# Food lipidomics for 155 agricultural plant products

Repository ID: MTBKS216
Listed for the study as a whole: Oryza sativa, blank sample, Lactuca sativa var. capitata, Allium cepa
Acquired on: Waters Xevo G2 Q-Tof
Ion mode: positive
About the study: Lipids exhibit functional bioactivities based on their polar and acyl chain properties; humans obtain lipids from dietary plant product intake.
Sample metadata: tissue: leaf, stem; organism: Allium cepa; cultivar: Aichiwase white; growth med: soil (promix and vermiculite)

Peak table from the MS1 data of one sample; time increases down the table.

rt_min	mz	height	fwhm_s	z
12.46	158.153	3.0e2	2	-
12.46	169.134	2.9e2	2	-
12.46	190.956	6.1e2	3	-
12.46	171.151	3.3e2	2	-
12.47	691.513	5.2e2	1	-
12.47	907.526	3.2e2	2	-
12.47	893.515	2.8e2	2	-
12.48	536.430	6.4e2	2	-
12.48	170.128	1.1e3	14	-
12.48	338.337	2.9e2	3	-
12.49	782.559	5.5e2	2	-
12.49	758.589	3.4e2	4	-
12.49	209.080	3.3e2	2	-
12.50	871.583	4.9e2	3	-
12.50	279.163	3.8e2	2	-
12.50	758.562	3.6e2	3	-
12.50	714.516	5.1e2	3	-
12.51	391.289	1.1e3	3	-
12.51	419.311	8.3e2	1	-
12.51	691.495	2.8e2	2	-
12.51	149.934	7.7e2	4	-
12.51	392.285	5.0e2	3	-
12.52	894.507	3.2e2	2	-
12.53	147.931	1.1e3	11	-
12.53	188.958	1.0e3	18	-
12.53	190.960	6.6e2	3	-
12.53	129.105	2.8e2	3	-
12.54	688.490	3.5e2	2	-
12.54	715.509	4.2e2	5	-
12.54	167.034	3.0e2	5	-
12.55	871.571	5.1e2	4	-
12.55	171.142	3.1e2	2	-
12.55	413.275	3.0e2	1	-
12.55	111.092	4.8e2	2	-
12.55	207.158	3.2e2	3	-
12.57	392.292	5.4e2	1	-
12.58	690.508	6.4e2	3	-
12.58	782.569	2.8e2	4	-
12.58	169.132	4.3e2	2	-
12.58	691.501	3.5e2	4	-
12.59	129.101	4.3e2	5	-
12.59	149.926	6.6e2	3	-
12.59	118.088	3.0e2	2	-
12.59	279.161	3.0e2	6	-
12.60	118.085	6.4e2	3	-
12.61	171.145	3.2e2	2	-
12.61	149.931	1.0e3	27	-
12.62	391.283	1.1e3	2	-
12.62	715.504	3.2e2	2	-
12.62	599.484	3.1e2	1	-
12.63	241.204	4.3e2	3	-
12.64	171.139	2.9e2	2	-
12.64	391.292	1.1e3	2	-
12.65	714.515	5.9e2	2	-
12.65	688.494	4.6e2	4	-
12.65	696.461	3.7e2	2	-
12.65	167.033	3.1e2	2	-
12.66	129.104	4.1e2	3	-
12.66	695.457	4.0e2	2	-
12.67	719.491	3.1e2	2	-
12.67	190.957	6.4e2	9	-
12.67	207.155	5.1e2	5	-
12.67	714.493	4.4e2	2	-
12.68	872.585	3.5e2	2	-
12.69	149.022	5.6e2	3	-
12.69	125.109	2.9e2	1	-
12.70	391.281	9.7e2	4	-
12.70	695.450	3.1e2	2	-
12.70	782.582	3.6e2	1	-
12.71	691.510	3.8e2	4	1
12.71	712.486	3.5e2	2	-
12.71	170.128	9.3e2	11	-
12.71	171.150	6.6e2	2	-
12.71	715.508	4.5e2	6	1
12.71	691.482	3.8e2	3	-
12.72	129.102	7.3e2	2	-
12.72	716.506	5.3e2	4	-
12.72	149.023	4.6e2	5	-
12.73	139.121	3.2e2	3	-
12.73	697.474	3.0e2	2	-
12.73	279.156	2.9e2	4	-
12.73	758.573	4.2e2	1	1
12.74	695.470	3.4e2	4	-
12.74	207.156	2.8e2	3	-
12.75	190.954	7.5e2	3	-
12.76	391.285	7.2e2	3	-
12.76	194.119	3.5e2	1	-
12.77	690.503	1.4e3	5	1
12.77	714.511	8.6e2	5	-
12.77	118.085	5.4e2	3	-
12.77	712.477	3.0e2	2	-
12.77	688.486	4.6e2	3	-
12.77	171.151	4.5e2	4	-
12.77	689.477	4.3e2	1	-
12.78	234.056	1.1e3	2	-
12.78	690.514	8.2e2	2	-
12.78	407.051	3.8e2	2	-
12.79	147.931	1.5e3	18	-
12.79	713.486	2.8e2	2	-
12.80	188.957	8.1e2	5	-
